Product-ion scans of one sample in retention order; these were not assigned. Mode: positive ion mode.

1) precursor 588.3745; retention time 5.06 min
124.9977: 438
125.0600: 519
158.9686: 600
163.0722: 537
173.0165: 564
175.1513: 671
181.0901: 510
184.0738: 9999
185.0765: 1557
257.2007: 492
282.0794: 465
307.1395: 582
321.1991: 510
371.8907: 546
377.9289: 456
397.3185: 510
405.2940: 1056
418.2914: 537
422.8011: 546
423.0957: 519
443.3458: 627
465.0171: 528

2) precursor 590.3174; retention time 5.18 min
104.1207: 1272
133.1040: 1450
179.1429: 1553
184.0735: 9999
222.1216: 1730
231.1347: 1323
279.0658: 1858
284.1454: 1374
289.2234: 1476
311.1775: 1349
331.2635: 2468
334.2802: 1450
349.2722: 1933
363.2221: 1476
405.3021: 2189
406.2979: 1476
407.3015: 1272
421.1330: 1577
443.2409: 1272
457.1880: 1476
495.4765: 1450
575.2917: 1476

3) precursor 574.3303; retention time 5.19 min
124.9977: 2296
147.0099: 1531
151.0795: 1053
155.0658: 1411
176.9918: 1028
184.0730: 9999
239.1728: 1220
241.1003: 1053
265.0764: 1148
267.1118: 2153
283.1901: 1244
305.2137: 1124
312.9001: 1124
347.1404: 1148
408.8400: 1675
448.2059: 2273
473.2499: 1172
487.2800: 1196
496.8064: 1411
499.7828: 1124
506.8774: 1459
572.1503: 1291

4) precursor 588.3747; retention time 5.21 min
125.0044: 782
173.0192: 837
181.1196: 754
184.0740: 9999
185.0781: 1412
186.0778: 837
239.1361: 741
402.9477: 823
403.2780: 823
405.3013: 1070
429.2091: 987
434.9301: 974
441.0986: 1001
450.8615: 727
462.8740: 987
463.5293: 837
501.2570: 892
502.5276: 919
513.2827: 754
532.2611: 823
535.3372: 727
544.3214: 741

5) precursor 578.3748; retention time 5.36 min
102.0920: 1605
104.1085: 2453
111.0498: 1726
132.1022: 3241
137.0618: 2362
166.0621: 1787
178.1029: 1726
184.0775: 2544
208.1405: 1848
311.0974: 1939
320.1234: 1848
370.8903: 1787
380.3321: 1696
386.2113: 2484
401.0289: 1787
444.8438: 1878
455.1402: 1575
477.2945: 2211
516.7791: 1909
560.3561: 9999
562.3710: 1636
563.3693: 2029

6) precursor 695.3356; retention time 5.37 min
81.0573: 834
123.0432: 742
181.1494: 755
184.0728: 636
236.0720: 702
251.1414: 953
276.0494: 821
309.1210: 662
329.1090: 729
341.1458: 702
343.0967: 980
353.1555: 662
467.1708: 636
471.3526: 688
494.2826: 622
517.2275: 662
542.1238: 874
575.1979: 715
609.3347: 715
635.3434: 676
693.3787: 848
695.3290: 9999

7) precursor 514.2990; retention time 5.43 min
105.0688: 6396
121.1009: 2142
132.0864: 2024
139.0068: 1786
145.1001: 2411
147.1150: 3215
162.1345: 1994
163.1462: 2678
173.1337: 3125
175.1132: 1815
175.1512: 3691
176.1138: 1815
184.0716: 9999
229.1600: 2084
259.2045: 4167
274.0483: 2440
331.2016: 1846
339.9840: 1815
352.3394: 2053
370.9085: 1964
412.8587: 1964
415.1587: 1964

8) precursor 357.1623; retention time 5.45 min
98.9749: 1747
105.0685: 1763
119.0841: 1659
133.1001: 1938
147.0311: 2452
156.0358: 9999
157.0383: 1880
158.9946: 4389
161.1357: 1938
170.9962: 2070
219.0181: 3569
219.0505: 2512
228.0564: 3361
237.0596: 3510
275.0552: 1865
275.1209: 2658
276.1310: 9472
293.0541: 7153
311.0632: 2834
312.1330: 1673
315.1623: 2276
357.1578: 6152

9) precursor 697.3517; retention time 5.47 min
109.1037: 2353
123.0408: 1764
161.1314: 1949
223.0528: 1764
241.1531: 1801
265.1447: 1655
267.1284: 2426
271.1409: 2169
280.1177: 2023
294.2101: 2243
300.9180: 1655
315.1858: 2353
381.2366: 2206
407.2417: 2058
408.9182: 1729
409.3610: 1986
419.2406: 1692
428.2862: 1986
431.3022: 2169
492.7830: 1729
505.8525: 1875
695.3240: 9999

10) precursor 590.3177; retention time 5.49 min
98.9831: 864
99.0821: 610
147.1184: 737
173.0229: 682
175.1431: 903
184.0737: 9999
260.0571: 1394
261.1839: 666
289.2209: 1030
331.2633: 2851
332.2661: 879
349.2756: 1775
369.2800: 824
372.3561: 682
387.2829: 674
405.2988: 9198
406.3029: 2424
407.3049: 666
418.2961: 618
468.2612: 998
503.2769: 1180
588.3705: 689

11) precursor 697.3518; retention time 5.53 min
107.9653: 7809
129.0575: 8631
167.0815: 6709
175.1039: 7121
197.1211: 9177
219.0552: 8081
299.9279: 7670
303.1348: 7121
342.1713: 7532
357.1640: 9999
365.1250: 6709
365.2049: 7397
394.3055: 6986
403.1114: 7532
421.2190: 8631
447.2052: 7809
478.8167: 6986
486.8235: 6848
521.3215: 8354
614.8182: 9722
695.3044: 6986
695.3449: 9038

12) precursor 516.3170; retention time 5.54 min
109.1036: 911
123.0849: 670
149.1411: 1126
161.1288: 751
175.1013: 630
184.0734: 9999
199.0819: 791
213.1631: 657
238.1062: 657
241.1932: 697
243.9393: 670
255.1304: 643
263.9405: 818
321.1207: 818
351.1828: 845
371.2079: 791
378.3586: 697
391.2370: 791
393.8788: 791
405.1918: 751
416.8153: 737
461.2098: 1019

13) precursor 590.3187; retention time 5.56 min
104.1051: 2539
126.8515: 1545
137.1363: 1722
184.0751: 9999
295.2454: 2296
313.2527: 1655
331.2631: 6401
332.2717: 2428
347.2633: 2517
387.2872: 4458
388.2933: 1920
405.3004: 9843
406.3005: 2384
408.1017: 1589
418.2901: 3554
424.3170: 1854
468.2648: 1788
485.2672: 2428
486.2758: 1876
503.2775: 4746
588.3671: 1766
590.3157: 1744

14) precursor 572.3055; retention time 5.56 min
93.9365: 1645
109.1016: 2379
121.1015: 1645
129.0508: 1620
143.0842: 2583
145.1014: 2303
159.1203: 1671
185.1027: 1671
189.1618: 1544
203.1774: 1518
231.1804: 2279
232.1376: 1874
270.1163: 1620
295.2454: 1518
387.2892: 9999
388.2884: 2101
395.4765: 1924
420.9213: 1518
426.4802: 1518
436.0310: 1518
498.5519: 1570
535.3237: 1544

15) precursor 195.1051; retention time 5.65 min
95.0499: 3610
96.0509: 1424
97.9897: 1671
116.9697: 884
120.9506: 1400
121.0290: 9999
121.0885: 835
122.0268: 1376
129.0262: 1105
131.9520: 1056
134.9499: 1892
138.9534: 1081
138.9745: 909
139.0754: 1179
149.0661: 909
152.9497: 835
153.0531: 1130
167.0691: 835
174.9727: 1105
192.9803: 1204

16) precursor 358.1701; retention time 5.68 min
109.1016: 1587
111.0183: 2116
127.0353: 1561
137.0967: 2037
156.0360: 9892
157.0450: 1693
158.0238: 2037
162.0751: 1534
171.0850: 1561
173.1319: 1745
196.1141: 3571
200.0436: 1693
219.0163: 1640
228.0578: 3545
235.0454: 2646
240.1036: 1614
243.2190: 1958
268.1411: 1587
277.1365: 9999
317.1756: 1931
344.9123: 1904
358.1677: 5292

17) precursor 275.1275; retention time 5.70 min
91.0540: 1332
95.0857: 2374
98.9728: 1699
105.0183: 1428
109.0288: 1583
115.0075: 1351
131.0016: 9999
133.0651: 1351
143.0025: 1603
147.0318: 3532
148.0737: 1428
149.0134: 3474
152.9888: 2162
156.0368: 4941
158.9954: 4150
166.0798: 1487
167.0215: 2355
190.0825: 1371
191.0215: 2104
215.1757: 2008
242.2453: 1351
269.1096: 1332

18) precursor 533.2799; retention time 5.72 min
109.0642: 6495
131.0890: 6495
137.1060: 7661
155.0536: 8050
220.0244: 7661
235.1644: 6495
244.0981: 9869
275.1564: 8703
294.0634: 7013
305.1794: 7791
309.1136: 7272
314.9209: 7661
316.9230: 8050
319.2549: 7272
347.2224: 8444
360.0247: 9999
387.0602: 7661
397.9221: 6624
402.1533: 7402
424.8582: 7272
431.3105: 6624
461.2273: 7013

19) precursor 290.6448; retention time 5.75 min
91.0583: 1231
104.1065: 2401
112.9895: 2690
124.9996: 5165
131.0030: 1885
154.9385: 1338
162.9455: 2766
166.0625: 1413
175.0457: 1110
180.9559: 3147
181.0261: 2386
182.0338: 1398
184.0724: 9999
185.0817: 1474
192.0766: 1079
198.9693: 1231
205.0557: 1079
205.0819: 1079
240.0982: 6122
241.1053: 1277
254.1170: 1231
267.1442: 1094

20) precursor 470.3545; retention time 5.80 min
107.9612: 705
132.0729: 529
139.0188: 826
144.1000: 1101
159.0063: 771
163.1511: 661
165.0760: 550
190.9918: 716
198.0892: 529
200.1279: 539
207.0908: 595
215.0211: 661
236.1503: 9999
237.1093: 584
237.1524: 804
246.0108: 661
255.1686: 595
279.1226: 584
303.2285: 628
319.0451: 793
432.1167: 694
452.3363: 2026

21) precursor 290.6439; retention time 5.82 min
104.1051: 4397
109.1057: 1898
112.9898: 5541
119.0859: 1927
125.0025: 1927
136.9326: 3977
154.9519: 2108
157.1097: 1988
158.0399: 2198
161.0101: 1806
162.9452: 3674
163.9511: 1988
166.0645: 2018
177.1270: 2048
180.9599: 3313
181.9589: 2259
184.0733: 9999
210.9651: 2108
215.0852: 1988
226.1126: 1837
243.1796: 2079
271.1703: 2469

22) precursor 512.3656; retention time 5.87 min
104.1057: 9999
107.9653: 2090
109.1015: 2130
111.0811: 2582
119.0839: 2664
132.1015: 4468
157.0847: 2951
159.1191: 2130
177.1190: 2090
178.1066: 6025
183.1177: 2212
209.1175: 2296
221.1189: 2130
231.2164: 2500
241.1957: 3197
242.1955: 2172
294.1313: 2460
302.1826: 2418
306.9407: 2212
318.1461: 2296
351.2460: 2542
367.2066: 2049

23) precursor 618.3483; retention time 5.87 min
106.0466: 1572
130.0701: 1351
133.0604: 1351
159.0840: 1474
184.0777: 1695
193.1608: 1695
194.0900: 1474
317.2309: 1400
347.2617: 2285
352.1605: 1474
359.2982: 2849
374.3240: 1400
375.2872: 1548
389.0316: 1450
415.3244: 2556
431.3058: 1400
433.3310: 9999
434.3374: 5898
435.3340: 1597
435.3616: 2113
444.3184: 1327
503.1566: 1499

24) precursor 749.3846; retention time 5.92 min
198.9527: 7437
205.1164: 7566
238.1123: 8204
247.0950: 6023
333.2260: 6409
365.1516: 8204
421.1413: 6923
451.2291: 5642
457.2903: 6666
503.2683: 9999
530.8798: 6023
531.1917: 5514
534.8490: 6023
564.8384: 7566
578.4802: 6795
602.7877: 6152
615.2030: 8461
621.7162: 8590
628.2686: 6409
675.3354: 6152
747.3019: 5771
747.3400: 6280

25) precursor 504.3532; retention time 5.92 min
104.1071: 9999
105.1121: 1682
123.0363: 2180
124.9999: 1682
137.0919: 1620
181.1195: 1589
184.0740: 2649
197.0858: 2025
239.1268: 1557
240.9058: 1714
254.9047: 1557
310.0973: 2087
314.1230: 1651
343.7155: 1651
349.1420: 1682
373.2467: 1776
411.2311: 1463
433.2134: 1838
443.7943: 1526
445.2503: 1589
446.2587: 1589
466.2496: 1526

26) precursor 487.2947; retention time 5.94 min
95.0898: 536
107.9676: 448
110.1060: 565
113.0618: 546
155.0092: 663
171.9687: 555
193.0908: 448
195.0398: 458
207.1054: 594
259.0801: 887
279.0399: 585
292.1931: 555
307.1506: 468
314.2118: 565
345.2269: 497
406.1105: 478
422.8020: 555
429.8574: 555
430.2453: 448
485.2142: 546
485.3109: 497
487.2890: 9999

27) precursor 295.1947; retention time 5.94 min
109.0638: 1590
117.9576: 1376
117.9943: 1560
118.9973: 1621
127.0085: 1651
137.0597: 9999
138.0633: 1406
139.0612: 1467
148.9446: 1467
151.0774: 1896
154.1308: 1712
165.1274: 1467
174.9647: 1743
175.0331: 1682
179.0714: 1712
182.0290: 1621
193.0327: 2202
197.1020: 1621
203.9044: 2293
223.1393: 1865
246.0892: 1743
279.0698: 1651

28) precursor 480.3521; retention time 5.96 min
95.0878: 2776
104.1074: 8295
105.1136: 3786
113.0617: 1798
124.9995: 2649
137.0572: 1798
148.0521: 1987
181.0582: 1734
184.0738: 9999
185.0703: 1924
195.0425: 1766
209.9418: 2019
277.0918: 1861
278.1429: 2429
283.1304: 2051
287.1327: 1703
309.2448: 3469
310.1294: 1893
351.1721: 1893
384.9335: 1734
421.3463: 2113
480.3459: 3691

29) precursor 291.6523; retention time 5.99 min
104.1058: 4126
112.9905: 3427
119.0866: 2203
125.0001: 4719
148.0544: 2098
166.0631: 3706
169.9597: 2098
175.0751: 2098
179.9485: 2447
180.9567: 4091
181.0227: 2551
181.9617: 2237
183.0289: 2342
184.0743: 9999
185.0784: 2168
192.9594: 2203
198.9670: 2168
203.0363: 2517
235.0973: 4509
240.0345: 2903
240.1005: 9545
262.1075: 2203

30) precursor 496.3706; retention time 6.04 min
100.1068: 614
107.9695: 465
144.0999: 1035
162.1123: 1000
178.0924: 482
184.0738: 588
193.0905: 518
236.1143: 570
236.1495: 9999
237.1538: 1017
238.1523: 518
263.1812: 456
280.3108: 535
314.2677: 465
347.1740: 605
391.2804: 579
408.2020: 456
434.3617: 465
450.8320: 474
478.2750: 465
478.3510: 833
479.3585: 929

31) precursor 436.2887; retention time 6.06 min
105.1119: 546
110.0931: 910
123.1178: 556
124.0094: 688
125.0023: 637
156.0387: 799
183.1175: 708
193.0542: 586
262.1487: 667
264.2279: 576
264.2685: 9999
265.2708: 1395
277.1473: 586
282.2772: 4802
283.2801: 1294
291.1487: 546
337.1204: 556
344.2207: 546
345.2331: 576
362.2435: 2851
363.2489: 647
418.2769: 859

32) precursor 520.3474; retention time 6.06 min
104.1061: 3698
107.0860: 591
117.0554: 479
122.9390: 526
123.0803: 479
125.0005: 582
137.0568: 488
169.0679: 610
181.0263: 488
184.0739: 9999
185.0766: 976
189.0518: 507
225.0661: 526
246.0947: 488
276.1608: 666
337.2712: 817
409.2635: 601
428.9940: 610
445.2749: 488
458.4480: 554
463.3443: 535
502.3236: 1230

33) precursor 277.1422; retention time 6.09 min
93.0683: 1553
112.0099: 1628
112.9880: 1424
131.0026: 5371
135.0233: 1399
138.0239: 1628
147.0312: 3181
149.0106: 1399
156.0341: 9999
157.0396: 1527
158.9972: 1781
175.0272: 1553
177.1240: 1654
179.0335: 1577
191.0271: 1424
194.9279: 2876
211.0382: 1730
212.9419: 1705
213.0668: 1476
213.9247: 1705
227.0178: 1399
233.0333: 2086

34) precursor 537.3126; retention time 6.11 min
111.0810: 8025
121.0596: 6317
123.0870: 8948
158.9610: 6055
189.0027: 7631
192.9603: 6449
193.0930: 6843
221.1188: 9999
223.0882: 7368
237.1090: 6974
283.1163: 6449
300.1379: 7893
304.1402: 7893
307.1812: 7631
347.3888: 6055
357.2502: 6449
361.2713: 6711
367.1582: 6974
404.2186: 6317
436.8618: 9211
488.8099: 6580
491.2373: 9080

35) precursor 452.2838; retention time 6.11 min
121.1012: 1808
123.0826: 1545
137.1245: 2127
143.1101: 2012
159.0011: 1778
159.1140: 1487
173.1918: 1604
185.0130: 1661
193.0046: 1632
200.0658: 1661
237.1182: 1632
237.2224: 2012
255.2287: 3208
262.2294: 1604
280.2563: 5336
290.1480: 1982
294.1209: 1604
309.2251: 1545
311.2569: 9999
312.2605: 3703
386.8325: 1604
398.8589: 2215

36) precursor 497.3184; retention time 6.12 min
95.1031: 755
109.1056: 776
125.0033: 1341
144.1022: 566
149.1337: 671
159.9989: 608
161.1337: 576
184.0728: 9999
185.0782: 1163
186.0745: 681
213.0758: 576
224.2281: 619
236.1474: 2474
237.1515: 734
272.0556: 587
277.1707: 723
294.0083: 608
313.2697: 818
317.2215: 650
346.8511: 901
366.3807: 660
391.2839: 576

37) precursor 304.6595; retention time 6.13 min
104.1072: 2135
110.9743: 1709
112.9904: 1753
118.9180: 1237
123.1204: 987
125.0001: 7084
130.0294: 987
134.9983: 1001
162.9459: 1369
166.0609: 2253
167.0458: 1767
181.0218: 2563
184.0740: 9999
185.0811: 942
190.0535: 1016
192.9588: 1443
208.0687: 942
210.0773: 1134
228.9799: 957
240.0999: 5800
241.1052: 1561
266.1042: 1870

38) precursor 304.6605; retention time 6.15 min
112.9896: 4294
123.1161: 2007
125.0020: 3510
147.0103: 1911
154.9374: 2101
162.9483: 2037
166.0597: 2037
167.0485: 1975
175.0464: 1849
180.9550: 3198
181.0285: 4262
183.0832: 1881
184.0735: 5390
185.0821: 1881
188.1179: 2131
193.0550: 1943
219.0528: 2131
224.1063: 2163
240.1018: 9999
259.0175: 1943
266.1098: 1849
285.1199: 2163

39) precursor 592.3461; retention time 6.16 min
120.9681: 1269
121.1037: 2903
124.1207: 1451
133.0906: 1383
146.9818: 9999
149.0734: 1383
231.1717: 1338
351.1949: 1972
363.1549: 1338
387.2851: 4875
388.2924: 1678
405.3010: 1587
409.2705: 5600
429.2059: 1882
460.8734: 1428
485.2539: 1247
504.2746: 1224
517.3362: 1269
533.2580: 4875
534.2639: 3130
535.2701: 1769
592.3466: 3264

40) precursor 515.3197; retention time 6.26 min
104.1066: 2710
158.9663: 1063
204.0408: 1215
206.0499: 1114
242.2858: 1417
243.9397: 1139
295.1122: 1215
310.2976: 1316
329.1774: 1494
369.2059: 1417
379.1880: 1240
380.8756: 1139
413.7135: 1443
435.0054: 1114
455.1572: 1645
459.1741: 1518
459.2489: 9999
460.0189: 1240
460.2471: 1266
471.4948: 1468
488.1556: 1164
504.2786: 1443

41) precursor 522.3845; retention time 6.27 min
104.1055: 384
124.9988: 338
144.1012: 694
162.1122: 1315
184.0739: 7353
184.1108: 338
185.0771: 519
236.1495: 9999
237.1551: 491
238.1540: 406
319.2196: 310
327.0865: 344
346.3554: 327
393.2201: 310
432.2288: 310
433.2946: 1985
434.2899: 507
504.3737: 1105
506.3567: 321
520.3635: 451
522.3807: 6913

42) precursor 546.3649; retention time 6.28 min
104.1069: 3830
107.0822: 2336
118.9712: 1682
146.9850: 2313
184.0735: 9999
185.0778: 2966
249.1582: 1378
253.1827: 1401
258.1122: 1355
265.0672: 1378
276.1683: 1495
321.0855: 1753
338.9326: 1565
339.2825: 1776
344.9420: 1518
388.8283: 1518
441.1843: 1589
457.2910: 3481
458.2906: 2055
464.1171: 1682
469.3021: 1589
485.2624: 1612

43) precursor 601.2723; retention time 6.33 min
104.1267: 9647
129.0983: 6471
135.0520: 7060
177.1242: 6708
181.1198: 6471
223.1464: 7649
230.2092: 6939
291.2157: 7176
301.0274: 6471
327.6644: 6939
341.7002: 8706
343.1034: 7528
359.3015: 6587
366.1625: 6824
385.3121: 7885
423.3170: 7412
457.3790: 6587
482.4563: 9999
503.2141: 7885
504.4321: 6824
526.4474: 6587
570.4774: 6824

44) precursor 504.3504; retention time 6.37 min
104.1066: 2693
146.9809: 549
203.0471: 389
401.2495: 474
445.2693: 9999
446.2704: 2856
447.2738: 576

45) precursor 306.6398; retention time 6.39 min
95.0873: 2450
123.1181: 1405
124.9974: 1621
134.1095: 1261
136.9300: 9999
154.9403: 3711
158.0341: 1333
172.9544: 1495
180.9537: 1604
184.0781: 2863
192.9565: 4287
195.9672: 2108
198.9782: 1351
210.9698: 4812
216.9837: 1189
223.9597: 1604
228.9811: 1820
237.0848: 1225
240.1005: 1693
241.1408: 1261
285.9964: 1927
297.9977: 1658

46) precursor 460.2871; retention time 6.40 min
107.9633: 1228
120.9635: 3120
145.9975: 2729
158.0216: 1169
158.9813: 1033
176.9926: 9608
182.0959: 1228
195.0006: 2106
228.0862: 1111
247.0765: 1306
337.2764: 1598
375.3107: 1111
377.1250: 1228
385.2456: 1111
399.2231: 2710
402.2451: 1169
417.2336: 9999
417.3033: 1072
418.2390: 3042
418.3203: 1150
419.2462: 1832
457.2269: 1208

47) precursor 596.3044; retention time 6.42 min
119.0885: 799
120.9643: 1922
133.1043: 774
146.9807: 3808
175.1517: 749
184.0750: 1922
207.9980: 9999
209.0078: 1248
269.1362: 849
282.0392: 1211
282.9691: 749
309.1245: 812
330.9709: 1048
339.9411: 774
389.3028: 2959
390.3102: 1885
411.2885: 1686
468.7248: 836
509.2706: 899
535.2764: 3120
536.2748: 1748
594.3502: 1061

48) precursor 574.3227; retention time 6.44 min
91.0523: 693
98.9845: 686
105.0704: 620
121.0992: 1095
123.0499: 475
131.0848: 600
146.9815: 653
147.1182: 1220
148.1250: 508
173.1378: 495
184.0741: 9999
185.0757: 1154
186.0752: 462
203.1793: 666
277.2049: 455
316.1943: 468
323.0218: 468
389.3057: 9247
390.3121: 1636
391.3107: 825
490.7585: 482
513.2405: 574

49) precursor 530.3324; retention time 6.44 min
109.0956: 1387
121.1016: 1484
125.1005: 1362
133.0976: 1362
161.0940: 1362
198.0561: 1362
213.1719: 1411
227.1799: 1435
230.1714: 1460
337.1476: 1460
346.2672: 1435
347.8948: 1776
354.9196: 1654
358.3170: 1582
371.2130: 1533
376.2877: 1362
387.1629: 1825
389.3080: 9999
403.2645: 1411
418.2480: 1411
433.2977: 1460
458.2244: 1776

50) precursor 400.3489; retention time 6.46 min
85.0251: 2965
105.0714: 3418
109.0996: 3266
113.1337: 3115
123.0806: 2814
132.9275: 2764
144.0997: 9999
145.1101: 3770
163.0852: 2865
166.0236: 2713
171.0278: 2613
195.1148: 3819
195.1342: 3014
217.0660: 2865
239.2389: 2764
280.0912: 2914
301.1220: 2613
309.1208: 2865
315.9001: 3366
337.1433: 2914
341.2640: 6229
355.1509: 3115

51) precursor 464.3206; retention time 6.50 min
95.0955: 861
151.0797: 964
156.0141: 1036
171.1058: 817
178.8476: 803
194.0985: 992
220.0698: 876
227.1464: 803
238.1247: 876
277.0948: 774
292.2267: 846
292.3002: 9999
293.3046: 2146
310.3043: 1795
313.8967: 774
331.1189: 1022
335.8835: 890
339.8709: 992
341.2297: 876
369.1787: 817
388.0788: 832
445.2942: 1241

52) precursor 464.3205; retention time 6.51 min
107.9776: 1122
111.0055: 1122
111.1146: 1081
113.0593: 1310
131.0728: 1413
155.0141: 1393
168.0397: 1227
174.9958: 1330
201.1707: 1060
229.1932: 1122
265.0860: 1310
292.2980: 9999
293.3032: 3056
295.1491: 1206
309.8377: 1517
310.3103: 2350
333.0695: 1164
382.8892: 1143
390.2733: 1164
411.2630: 1102
445.2898: 1413
446.2961: 1330

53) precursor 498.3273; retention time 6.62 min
104.1038: 1806
105.1182: 1127
107.9632: 876
123.0451: 948
139.1102: 1216
144.1023: 1145
155.0101: 1091
172.2059: 894
183.0368: 1234
186.0811: 1037
186.1083: 966
236.1491: 9999
237.1506: 894
238.1337: 1234
248.1409: 1037
307.2685: 1323
319.9590: 930
359.1902: 1020
364.3684: 948
376.0972: 1091
483.3885: 1575
496.3292: 912

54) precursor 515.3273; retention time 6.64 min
107.9652: 9999
111.0076: 5086
123.0428: 5438
158.9660: 8593
235.1335: 5173
241.0632: 4735
255.1206: 4821
263.1648: 4648
266.1077: 4735
269.0408: 5173
293.2444: 4559
305.1198: 4910
347.1143: 4559
359.1938: 9204
366.2321: 4910
375.8964: 5876
380.1643: 5438
381.1428: 4821
382.3170: 5000
456.2947: 4648
459.2833: 6488
498.3111: 5346

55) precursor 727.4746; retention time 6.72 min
121.0841: 7811
235.1311: 6093
243.9461: 9999
253.7564: 7033
294.9313: 7187
295.2253: 8435
307.1647: 7657
325.1568: 5939
335.8768: 8127
341.2156: 7811
383.2099: 6409
526.8125: 9375
530.7757: 7502
546.8047: 6093
570.8199: 7811
576.2819: 9375
585.7802: 6563
599.0084: 5781
606.7534: 6563
666.3578: 5781
672.7897: 6093
688.1509: 5781

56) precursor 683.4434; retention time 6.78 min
138.0306: 1948
192.9471: 1376
211.1027: 1920
292.2340: 1691
307.1507: 1433
329.2065: 1518
341.2082: 1805
343.2184: 1461
360.2253: 1548
363.1813: 2178
364.1947: 1548
365.2115: 1977
369.1411: 1863
370.1780: 1490
375.1802: 2378
381.1478: 1404
482.2467: 2092
523.1418: 1404
552.1088: 1518
571.2764: 1433
623.3613: 1518
683.4379: 9999

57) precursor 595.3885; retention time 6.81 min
104.1066: 1072
165.1322: 1109
198.9752: 832
208.0053: 832
209.0744: 1109
237.1092: 1053
270.3140: 1164
301.1492: 1072
320.2262: 943
373.2391: 1220
405.2599: 702
452.8498: 1146
456.4142: 1146
461.7186: 943
468.2242: 739
509.2523: 868
512.7868: 980
553.4457: 776
575.0916: 906
593.3363: 814
593.3848: 1053
595.3811: 9999

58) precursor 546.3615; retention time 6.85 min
104.1052: 3523
106.0506: 1122
120.9677: 980
146.9833: 2448
154.0834: 1106
162.9984: 980
176.9883: 1769
184.0707: 1784
195.0029: 1643
207.9994: 1800
305.1440: 1058
311.1142: 1011
331.1944: 1027
341.3021: 2702
342.2998: 1738
373.2429: 1216
461.2648: 4343
462.2587: 1248
479.2126: 1122
487.2729: 9999
488.2765: 3964
499.3378: 1122

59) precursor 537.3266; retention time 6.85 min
95.0868: 3818
109.0952: 1974
121.0968: 1715
125.1313: 1813
137.0544: 1715
155.0112: 1780
205.0250: 2007
221.1394: 1974
223.1684: 1942
251.1374: 2136
291.2758: 1877
293.2069: 1909
301.1281: 2007
305.2483: 2297
321.2416: 2232
327.0749: 2071
341.1336: 1813
343.2062: 2071
363.3850: 1748
365.3085: 9999
366.3044: 1844
367.1657: 2136

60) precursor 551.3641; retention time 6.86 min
153.0870: 1831
158.9634: 2137
176.9917: 1946
184.0728: 9999
185.0846: 1908
192.0712: 1908
193.0875: 2213
213.1368: 2137
249.1104: 2061
249.1513: 2023
262.9518: 1946
293.1251: 2061
295.1867: 2557
350.8897: 2137
366.3006: 2290
429.3570: 2213
449.3241: 2137
461.2692: 3397
462.2742: 3090
507.2357: 2137
548.3490: 2442
549.3094: 1908

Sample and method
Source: Acropora yongei
Mass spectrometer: maXis
Study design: Acropora yongei corals were examined for changes in platelet-activating factor (PAF) and related lipids under tissue growth, shading versus higher UV light, and competitive interactions.
Run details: material: coral tissue extract; extract: 70% methanol; method: C18 UPLC, positive ESI, maXis Q-TOF
Title: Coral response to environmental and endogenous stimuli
